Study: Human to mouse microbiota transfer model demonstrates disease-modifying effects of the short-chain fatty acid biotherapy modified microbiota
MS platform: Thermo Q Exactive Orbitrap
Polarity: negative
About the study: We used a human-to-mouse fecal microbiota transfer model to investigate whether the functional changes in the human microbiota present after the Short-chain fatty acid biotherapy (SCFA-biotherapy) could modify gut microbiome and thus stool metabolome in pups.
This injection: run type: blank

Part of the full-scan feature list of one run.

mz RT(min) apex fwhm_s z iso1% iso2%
344.8529 5.41 5.8e4 78 - - -
503.8221 5.43 4.4e4 23 - - -
450.8152 5.43 4.3e4 60 - - -
512.8280 5.43 3.6e4 8 - - -
495.8340 5.46 3.9e4 25 - - -
196.9353 5.46 3.8e4 56 - - -
166.9835 5.48 4.6e4 85 - - -
352.8932 5.50 8.9e4 85 - - -
368.8688 5.50 7.4e4 72 - - -
425.8424 5.50 5.5e4 28 - - -
314.8997 5.51 5.4e4 18 - - -
386.8645 5.51 4.8e4 24 - - -
553.7965 5.51 3.9e4 16 - - -
250.9203 5.53 1.0e5 74 - - -
135.0451 5.53 6.2e4 42 - - -
409.8661 5.53 5.4e4 32 - - -
172.9577 5.54 1.4e5 118 - - -
606.7796 5.54 8.8e4 116 - - -
145.9785 5.54 4.3e4 189 - - -
712.7428 5.54 3.9e4 109 - - -
352.8630 5.56 1.1e5 128 - - -
299.8820 5.56 4.8e4 24 - - -
622.7523 5.56 4.1e4 76 - - -
614.3914 5.58 6.6e4 74 1 35 -
417.8553 5.59 9.7e4 90 - - -
478.8311 5.59 4.6e4 29 - - -
516.7889 5.61 5.2e4 80 - - -
524.8286 5.66 3.7e4 83 - - -
564.7914 5.66 3.3e4 58 - - -
442.8535 5.72 5.0e4 17 - - -
675.3880 5.74 5.5e4 72 - - -
116.9284 5.75 1.0e5 20 - - -
470.8369 5.75 4.5e4 31 - - -
406.8588 5.75 4.0e4 34 - - -
353.8761 5.75 3.9e4 11 - - -
450.8432 5.77 7.1e4 45 - - -
235.9533 5.77 3.6e4 100 - - -
361.8689 5.82 4.9e4 11 - - -
132.0566 5.82 3.4e4 25 - - -
590.8085 5.83 5.0e4 116 - - -
